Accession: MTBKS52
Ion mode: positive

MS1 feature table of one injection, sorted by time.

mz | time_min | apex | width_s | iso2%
112.092 | 17.06 | 1.3e1 | 5 | -
524.514 | 17.07 | 6.5e1 | 7 | -
704.698 | 17.07 | 5.8e1 | 15 | -
645.604 | 17.07 | 5.5e1 | 8 | -
611.623 | 17.07 | 5.0e1 | 5 | -
598.638 | 17.07 | 4.2e1 | 5 | -
512.514 | 17.07 | 3.9e1 | 10 | -
429.312 | 17.07 | 3.9e1 | 6 | -
547.509 | 17.07 | 3.5e1 | 4 | -
556.459 | 17.07 | 2.0e1 | 5 | -
226.958 | 17.07 | 1.6e1 | 4 | -
664.670 | 17.08 | 6.2e1 | 11 | -
600.534 | 17.08 | 5.1e1 | 4 | -
698.666 | 17.08 | 4.2e1 | 3 | -
673.642 | 17.08 | 3.4e1 | 4 | -
531.474 | 17.08 | 3.3e1 | 5 | -
611.521 | 17.08 | 3.0e1 | 9 | -
509.486 | 17.08 | 2.7e1 | 4 | -
782.725 | 17.08 | 1.8e1 | 7 | -
489.428 | 17.08 | 1.5e1 | 4 | -
526.526 | 17.09 | 5.8e1 | 5 | -
551.537 | 17.09 | 5.5e1 | 14 | -
694.700 | 17.09 | 5.5e1 | 6 | -
628.582 | 17.09 | 5.2e1 | 11 | -
726.692 | 17.09 | 4.3e1 | 4 | -
659.637 | 17.09 | 4.2e1 | 5 | -
429.320 | 17.09 | 3.8e1 | 4 | -
487.376 | 17.09 | 3.5e1 | 3 | -
728.712 | 17.09 | 3.3e1 | 6 | -
511.501 | 17.09 | 2.8e1 | 4 | -
506.478 | 17.09 | 2.7e1 | 5 | -
675.550 | 17.09 | 2.5e1 | 4 | -
706.687 | 17.10 | 5.9e1 | 4 | -
560.517 | 17.10 | 5.7e1 | 7 | -
629.588 | 17.10 | 4.8e1 | 6 | -
661.637 | 17.10 | 4.7e1 | 12 | -
575.531 | 17.10 | 4.7e1 | 22 | -
716.702 | 17.10 | 4.7e1 | 9 | -
441.313 | 17.10 | 3.7e1 | 4 | -
530.474 | 17.10 | 2.2e1 | 5 | -
265.974 | 17.10 | 2.1e1 | 7 | -
677.484 | 17.10 | 1.8e1 | 4 | -
758.780 | 17.10 | 1.7e1 | 5 | -
773.671 | 17.10 | 1.6e1 | 5 | -
642.592 | 17.11 | 5.6e1 | 9 | -
586.540 | 17.11 | 4.9e1 | 3 | -
102.131 | 17.11 | 4.3e1 | 6 | -
535.497 | 17.11 | 4.3e1 | 4 | -
445.321 | 17.11 | 3.2e1 | 2 | -
697.648 | 17.11 | 3.1e1 | 3 | -
457.347 | 17.11 | 1.7e1 | 5 | -
563.525 | 17.12 | 5.6e1 | 7 | -
686.665 | 17.12 | 4.9e1 | 11 | -
560.527 | 17.12 | 4.7e1 | 8 | -
719.712 | 17.12 | 2.9e1 | 4 | -
516.452 | 17.12 | 1.8e1 | 10 | -
750.744 | 17.12 | 1.7e1 | 6 | -
105.957 | 17.12 | 1.2e1 | 5 | -
548.525 | 17.12 | 5.8e1 | 10 | -
589.538 | 17.12 | 5.2e1 | 4 | -
526.535 | 17.12 | 5.1e1 | 3 | -
573.511 | 17.12 | 3.9e1 | 7 | -
535.509 | 17.12 | 3.6e1 | 10 | -
707.489 | 17.12 | 1.7e1 | 6 | -
410.358 | 17.12 | 1.4e1 | 6 | -
565.545 | 17.13 | 6.0e1 | 8 | -
614.567 | 17.13 | 5.9e1 | 5 | -
603.559 | 17.13 | 5.6e1 | 6 | -
549.519 | 17.13 | 5.5e1 | 16 | -
615.554 | 17.13 | 5.4e1 | 6 | -
682.651 | 17.13 | 4.6e1 | 6 | -
558.506 | 17.13 | 3.8e1 | 7 | -
712.685 | 17.13 | 2.5e1 | 3 | -
478.458 | 17.13 | 1.4e1 | 5 | -
111.019 | 17.13 | 1.0e1 | 5 | -
635.624 | 17.14 | 5.3e1 | 5 | -
685.657 | 17.14 | 3.1e1 | 4 | -
420.329 | 17.14 | 2.3e1 | 3 | -
394.351 | 17.14 | 2.1e1 | 9 | -
226.952 | 17.14 | 1.6e1 | 4 | -
520.490 | 17.15 | 4.2e1 | 8 | -
102.129 | 17.15 | 4.1e1 | 25 | -
710.690 | 17.15 | 3.1e1 | 5 | -
484.497 | 17.15 | 2.3e1 | 4 | -
668.663 | 17.16 | 5.6e1 | 4 | -
700.656 | 17.16 | 5.4e1 | 4 | -
526.541 | 17.16 | 5.0e1 | 8 | -
557.582 | 17.16 | 1.8e1 | 6 | -
521.494 | 17.17 | 3.0e1 | 3 | -
441.308 | 17.17 | 5.0e1 | 14 | -
675.653 | 17.17 | 4.5e1 | 4 | -
585.525 | 17.17 | 3.7e1 | 5 | -
545.485 | 17.17 | 3.4e1 | 7 | -
559.512 | 17.17 | 3.2e1 | 7 | -
597.616 | 17.17 | 3.1e1 | 3 | -
683.648 | 17.17 | 2.6e1 | 3 | -
529.442 | 17.17 | 2.3e1 | 5 | -
575.413 | 17.17 | 2.2e1 | 5 | -
440.378 | 17.17 | 1.8e1 | 3 | -
528.564 | 17.17 | 1.5e1 | 5 | -
574.538 | 17.18 | 5.5e1 | 12 | -
722.706 | 17.18 | 4.0e1 | 5 | -
722.537 | 17.18 | 3.6e1 | 5 | -
313.239 | 17.18 | 3.5e1 | 13 | -
479.441 | 17.18 | 1.7e1 | 4 | -
748.542 | 17.19 | 6.4e1 | 6 | -
540.549 | 17.19 | 6.2e1 | 9 | -
419.318 | 17.19 | 4.3e1 | 8 | -
669.597 | 17.19 | 3.3e1 | 3 | -
734.731 | 17.19 | 3.3e1 | 4 | -
494.467 | 17.19 | 3.0e1 | 4 | -
515.418 | 17.19 | 2.3e1 | 7 | -
158.969 | 17.19 | 2.3e1 | 11 | -
692.703 | 17.20 | 6.1e1 | 7 | -
670.625 | 17.20 | 4.8e1 | 20 | -
498.500 | 17.20 | 2.9e1 | 4 | -
500.520 | 17.20 | 1.7e1 | 10 | -
149.027 | 17.20 | 1.5e1 | 4 | -
633.612 | 17.21 | 6.0e1 | 21 | -
600.546 | 17.21 | 5.5e1 | 10 | -
443.339 | 17.21 | 5.4e1 | 18 | -
615.570 | 17.21 | 5.4e1 | 4 | -
589.556 | 17.21 | 5.0e1 | 6 | -
339.345 | 17.21 | 4.9e1 | 7 | -
445.319 | 17.21 | 3.4e1 | 9 | -
691.671 | 17.21 | 3.3e1 | 5 | -
667.691 | 17.21 | 3.1e1 | 4 | -
481.447 | 17.21 | 1.5e1 | 4 | -
523.497 | 17.22 | 4.6e1 | 5 | -
556.580 | 17.22 | 3.9e1 | 12 | -
637.651 | 17.23 | 5.8e1 | 6 | -
421.338 | 17.23 | 3.0e1 | 5 | -
103.959 | 17.23 | 2.8e1 | 14 | -
492.458 | 17.23 | 2.0e1 | 4 | -
450.390 | 17.23 | 1.2e1 | 3 | -
643.600 | 17.23 | 5.0e1 | 2 | -
583.605 | 17.23 | 3.8e1 | 6 | -
525.524 | 17.23 | 3.3e1 | 12 | -
506.471 | 17.23 | 3.2e1 | 4 | -
519.467 | 17.23 | 3.1e1 | 14 | -
393.313 | 17.23 | 1.8e1 | 8 | -
721.741 | 17.23 | 1.7e1 | 3 | -
688.663 | 17.24 | 5.9e1 | 7 | -
603.568 | 17.24 | 5.7e1 | 4 | -
663.662 | 17.24 | 5.2e1 | 5 | -
669.616 | 17.24 | 4.4e1 | 3 | -
102.090 | 17.24 | 3.0e1 | 3 | -
473.365 | 17.24 | 2.9e1 | 4 | -
226.960 | 17.24 | 1.9e1 | 5 | -
617.584 | 17.25 | 6.3e1 | 18 | -
686.661 | 17.25 | 5.9e1 | 5 | -
651.663 | 17.25 | 5.3e1 | 10 | -
574.533 | 17.25 | 5.2e1 | 4 | -
517.442 | 17.25 | 2.8e1 | 3 | -
265.973 | 17.25 | 2.6e1 | 8 | -
724.693 | 17.25 | 2.4e1 | 4 | -
459.338 | 17.25 | 2.0e1 | 10 | -
158.965 | 17.25 | 1.9e1 | 8 | -
690.690 | 17.26 | 5.8e1 | 6 | -
706.706 | 17.26 | 5.1e1 | 7 | -
512.506 | 17.26 | 5.1e1 | 4 | -
718.708 | 17.26 | 4.5e1 | 5 | -
671.611 | 17.26 | 3.4e1 | 6 | -
313.236 | 17.26 | 3.3e1 | 5 | -
683.647 | 17.26 | 3.2e1 | 3 | -
556.475 | 17.26 | 2.9e1 | 5 | -
528.549 | 17.26 | 2.4e1 | 8 | -
659.620 | 17.27 | 5.6e1 | 5 | -
182.190 | 17.27 | 5.2e1 | 5 | -
575.535 | 17.27 | 4.6e1 | 4 | -
355.288 | 17.27 | 3.5e1 | 18 | -
671.626 | 17.27 | 3.4e1 | 9 | -
744.742 | 17.27 | 2.7e1 | 5 | -
408.370 | 17.27 | 1.9e1 | 11 | -
588.549 | 17.28 | 6.1e1 | 6 | -
696.659 | 17.28 | 4.7e1 | 9 | -
549.518 | 17.28 | 4.7e1 | 5 | -
661.659 | 17.28 | 4.3e1 | 5 | -
505.452 | 17.28 | 2.5e1 | 4 | -
537.523 | 17.28 | 5.0e1 | 12 | -
684.658 | 17.28 | 4.4e1 | 5 | -
496.480 | 17.28 | 4.3e1 | 4 | -
508.488 | 17.28 | 4.1e1 | 7 | -
613.563 | 17.28 | 3.6e1 | 7 | -
685.642 | 17.28 | 2.6e1 | 5 | -
524.521 | 17.29 | 6.2e1 | 20 | -
672.650 | 17.29 | 6.1e1 | 7 | -
522.505 | 17.29 | 6.0e1 | 11 | -
628.584 | 17.29 | 5.9e1 | 10 | -
708.723 | 17.29 | 3.5e1 | 6 | -
545.474 | 17.29 | 3.5e1 | 6 | -
533.492 | 17.29 | 3.4e1 | 4 | -
583.617 | 17.29 | 3.2e1 | 4 | -
518.475 | 17.29 | 2.7e1 | 5 | -
504.452 | 17.29 | 2.2e1 | 4 | -
759.716 | 17.29 | 1.7e1 | 5 | -
484.389 | 17.29 | 1.6e1 | 6 | -
686.652 | 17.30 | 5.1e1 | 4 | -
480.455 | 17.30 | 3.0e1 | 5 | -
543.471 | 17.30 | 2.2e1 | 3 | -
463.395 | 17.30 | 1.6e1 | 4 | -
399.317 | 17.31 | 5.6e1 | 17 | -
637.630 | 17.31 | 5.6e1 | 5 | -
357.269 | 17.31 | 5.0e1 | 28 | -
720.738 | 17.31 | 3.8e1 | 8 | -
429.330 | 17.31 | 3.0e1 | 5 | -
492.450 | 17.31 | 2.6e1 | 4 | -
647.635 | 17.32 | 5.5e1 | 4 | -
600.555 | 17.32 | 5.4e1 | 3 | -
682.647 | 17.32 | 5.1e1 | 5 | -
553.547 | 17.32 | 5.1e1 | 8 | -
661.646 | 17.32 | 4.5e1 | 5 | -
505.459 | 17.32 | 3.4e1 | 6 | -
531.388 | 17.32 | 2.5e1 | 5 | -
366.327 | 17.32 | 1.1e1 | 4 | -
676.671 | 17.33 | 6.5e1 | 4 | -
702.698 | 17.33 | 5.1e1 | 3 | -
419.323 | 17.33 | 2.3e1 | 5 | -
424.379 | 17.33 | 1.9e1 | 4 | -
515.436 | 17.33 | 1.7e1 | 5 | -
617.577 | 17.34 | 6.6e1 | 2 | -
693.687 | 17.34 | 4.4e1 | 7 | -
556.582 | 17.34 | 2.9e1 | 5 | -
493.460 | 17.34 | 2.2e1 | 4 | -
495.466 | 17.34 | 2.2e1 | 5 | -
706.503 | 17.34 | 1.4e1 | 4 | -
182.193 | 17.34 | 6.4e1 | 44 | -
537.515 | 17.34 | 4.1e1 | 5 | -
146.983 | 17.34 | 3.9e1 | 13 | -
669.597 | 17.34 | 3.7e1 | 4 | -
102.094 | 17.34 | 3.1e1 | 17 | -
570.606 | 17.34 | 2.7e1 | 6 | -
527.536 | 17.34 | 2.5e1 | 12 | -
529.454 | 17.34 | 2.3e1 | 4 | -
623.626 | 17.35 | 6.6e1 | 5 | -
670.630 | 17.35 | 4.4e1 | 9 | -
613.543 | 17.35 | 4.2e1 | 5 | -
719.561 | 17.35 | 3.7e1 | 5 | -
406.332 | 17.35 | 2.9e1 | 6 | -
742.714 | 17.35 | 2.9e1 | 4 | -
516.444 | 17.35 | 1.9e1 | 7 | -
572.515 | 17.36 | 4.6e1 | 4 | -
677.658 | 17.36 | 4.5e1 | 9 | -
691.521 | 17.36 | 4.1e1 | 3 | -
217.108 | 17.36 | 3.6e1 | 21 | -
509.490 | 17.36 | 3.5e1 | 4 | -
720.548 | 17.36 | 2.0e1 | 7 | -
693.501 | 17.36 | 1.9e1 | 7 | -
526.526 | 17.37 | 5.9e1 | 6 | -
677.679 | 17.37 | 4.4e1 | 4 | -
657.598 | 17.37 | 4.3e1 | 6 | -
521.486 | 17.37 | 3.7e1 | 9 | -
643.599 | 17.37 | 3.6e1 | 3 | -
406.337 | 17.37 | 3.3e1 | 11 | -
761.608 | 17.37 | 1.9e1 | 6 | -
766.731 | 17.37 | 1.8e1 | 3 | -
422.380 | 17.37 | 1.4e1 | 6 | -
635.634 | 17.38 | 6.1e1 | 12 | -
631.598 | 17.38 | 6.0e1 | 8 | -
581.592 | 17.38 | 5.3e1 | 8 | -
659.629 | 17.38 | 4.8e1 | 8 | -
740.684 | 17.38 | 3.8e1 | 7 | -
679.703 | 17.38 | 3.7e1 | 6 | -
487.387 | 17.38 | 3.3e1 | 4 | -
304.980 | 17.38 | 1.8e1 | 6 | -
170.100 | 17.38 | 1.8e1 | 8 | -
146.988 | 17.39 | 3.8e1 | 8 | -
585.501 | 17.39 | 3.2e1 | 6 | -
744.704 | 17.39 | 3.0e1 | 5 | -
601.546 | 17.39 | 6.1e1 | 13 | -
706.676 | 17.39 | 5.7e1 | 3 | -
563.531 | 17.39 | 5.6e1 | 6 | -
629.583 | 17.39 | 4.9e1 | 7 | -
571.496 | 17.39 | 4.3e1 | 3 | -
528.537 | 17.39 | 3.6e1 | 7 | -
597.517 | 17.39 | 3.1e1 | 8 | -
331.216 | 17.39 | 1.7e1 | 4 | -
645.614 | 17.40 | 5.8e1 | 14 | -
614.557 | 17.40 | 5.6e1 | 5 | -
589.545 | 17.40 | 5.4e1 | 12 | -
671.633 | 17.40 | 4.1e1 | 5 | -
507.471 | 17.40 | 3.8e1 | 9 | -
532.485 | 17.40 | 3.3e1 | 7 | -
584.615 | 17.40 | 3.0e1 | 4 | -
226.960 | 17.40 | 2.4e1 | 4 | -
470.468 | 17.40 | 1.8e1 | 13 | -
581.581 | 17.41 | 6.6e1 | 3 | -
751.538 | 17.41 | 6.0e1 | 5 | -
628.583 | 17.41 | 5.8e1 | 6 | -
647.623 | 17.41 | 5.7e1 | 4 | -
443.332 | 17.41 | 3.8e1 | 3 | -
543.470 | 17.41 | 2.0e1 | 4 | -
407.334 | 17.41 | 1.9e1 | 4 | -
784.760 | 17.41 | 1.5e1 | 5 | -
714.675 | 17.42 | 6.2e1 | 9 | -
589.557 | 17.42 | 5.5e1 | 6 | -
522.504 | 17.42 | 5.2e1 | 10 | -
763.542 | 17.42 | 3.8e1 | 6 | -
527.541 | 17.42 | 2.5e1 | 9 | -
541.564 | 17.42 | 2.4e1 | 9 | -
556.457 | 17.42 | 1.9e1 | 4 | -
688.647 | 17.43 | 6.0e1 | 5 | -
510.507 | 17.43 | 5.6e1 | 8 | -
656.611 | 17.43 | 5.4e1 | 9 | -
534.506 | 17.43 | 4.6e1 | 18 | -
583.586 | 17.43 | 4.5e1 | 8 | -
687.652 | 17.43 | 3.8e1 | 3 | -
385.305 | 17.43 | 3.3e1 | 5 | -
511.494 | 17.43 | 2.8e1 | 8 | -
641.695 | 17.43 | 2.1e1 | 5 | -
124.086 | 17.43 | 1.5e1 | 10 | -
661.640 | 17.44 | 6.4e1 | 12 | -
718.710 | 17.44 | 5.5e1 | 9 | -
577.545 | 17.44 | 5.2e1 | 2 | -
551.536 | 17.44 | 4.7e1 | 4 | -
539.544 | 17.44 | 4.7e1 | 10 | -
733.577 | 17.44 | 2.7e1 | 5 | -
265.967 | 17.44 | 2.3e1 | 2 | -
651.652 | 17.45 | 5.2e1 | 3 | -
643.585 | 17.45 | 4.9e1 | 5 | -
570.496 | 17.45 | 3.7e1 | 5 | -
136.023 | 17.45 | 1.6e1 | 5 | -
112.090 | 17.45 | 1.5e1 | 11 | -
554.571 | 17.45 | 6.5e1 | 9 | -
614.567 | 17.45 | 6.2e1 | 5 | -
547.498 | 17.45 | 5.5e1 | 15 | -
559.499 | 17.45 | 3.7e1 | 8 | -
492.462 | 17.45 | 2.2e1 | 7 | -
424.373 | 17.45 | 2.0e1 | 13 | -
410.356 | 17.45 | 1.5e1 | 4 | -
642.593 | 17.46 | 6.3e1 | 8 | -
613.553 | 17.46 | 4.8e1 | 4 | -
585.511 | 17.46 | 4.2e1 | 5 | -
546.493 | 17.46 | 4.2e1 | 2 | -
694.504 | 17.46 | 3.2e1 | 5 | -
691.710 | 17.46 | 2.7e1 | 5 | -
489.345 | 17.46 | 2.1e1 | 3 | -
461.381 | 17.46 | 1.4e1 | 5 | -
619.600 | 17.47 | 6.6e1 | 2 | -
677.676 | 17.47 | 4.9e1 | 5 | -
706.725 | 17.47 | 3.8e1 | 3 | -
570.607 | 17.47 | 3.8e1 | 4 | -
445.325 | 17.47 | 3.4e1 | 5 | -
542.569 | 17.47 | 3.1e1 | 8 | -
712.685 | 17.47 | 3.1e1 | 6 | -
438.395 | 17.47 | 1.9e1 | 4 | -
763.737 | 17.47 | 1.4e1 | 4 | -
751.525 | 17.48 | 4.6e1 | 3 | -
673.643 | 17.48 | 4.6e1 | 2 | -
679.682 | 17.48 | 4.5e1 | 5 | -
558.500 | 17.48 | 3.2e1 | 4 | -
484.403 | 17.48 | 2.0e1 | 4 | -
672.639 | 17.49 | 6.2e1 | 12 | -
523.496 | 17.49 | 3.5e1 | 6 | -
569.481 | 17.49 | 2.8e1 | 9 | -
544.487 | 17.49 | 2.7e1 | 6 | -
709.504 | 17.49 | 2.5e1 | 5 | -
490.430 | 17.49 | 1.9e1 | 6 | -
331.214 | 17.49 | 1.3e1 | 6 | -
588.556 | 17.50 | 6.4e1 | 13 | -
641.578 | 17.50 | 3.9e1 | 7 | -
523.506 | 17.50 | 3.8e1 | 7 | -
413.283 | 17.50 | 3.6e1 | 5 | -
543.463 | 17.50 | 2.5e1 | 4 | -
501.407 | 17.50 | 2.0e1 | 5 | -
393.308 | 17.50 | 1.5e1 | 7 | -
567.568 | 17.50 | 6.2e1 | 10 | -
560.520 | 17.50 | 5.4e1 | 21 | -
561.521 | 17.50 | 4.6e1 | 7 | -
557.478 | 17.50 | 3.0e1 | 4 | -
528.551 | 17.50 | 2.2e1 | 2 | -
500.523 | 17.50 | 1.6e1 | 4 | -
111.021 | 17.50 | 1.2e1 | 8 | -
631.600 | 17.51 | 6.3e1 | 13 | -
577.549 | 17.51 | 5.8e1 | 6 | -
587.527 | 17.51 | 5.6e1 | 13 | -
615.556 | 17.51 | 5.4e1 | 11 | -
553.553 | 17.51 | 5.2e1 | 19 | -
549.524 | 17.51 | 4.4e1 | 6 | -
546.505 | 17.51 | 4.2e1 | 17 | -
685.647 | 17.51 | 4.1e1 | 8 | -
597.619 | 17.51 | 3.8e1 | 9 | -
663.468 | 17.51 | 3.4e1 | 5 | -
569.571 | 17.51 | 3.3e1 | 5 | -
102.129 | 17.51 | 3.2e1 | 3 | -
496.480 | 17.52 | 4.0e1 | 4 | -
740.700 | 17.52 | 3.7e1 | 4 | -
584.522 | 17.52 | 3.1e1 | 4 | -
481.443 | 17.52 | 2.4e1 | 3 | -
585.601 | 17.52 | 1.8e1 | 3 | -
649.652 | 17.53 | 6.3e1 | 4 | -
659.617 | 17.53 | 5.9e1 | 7 | -
684.626 | 17.53 | 5.8e1 | 9 | -
575.532 | 17.53 | 5.7e1 | 5 | -
628.593 | 17.53 | 4.9e1 | 4 | -
600.547 | 17.53 | 4.5e1 | 8 | -
714.691 | 17.53 | 4.1e1 | 5 | -
525.520 | 17.53 | 4.0e1 | 10 | -
728.703 | 17.53 | 3.5e1 | 8 | -
473.350 | 17.53 | 2.2e1 | 5 | -
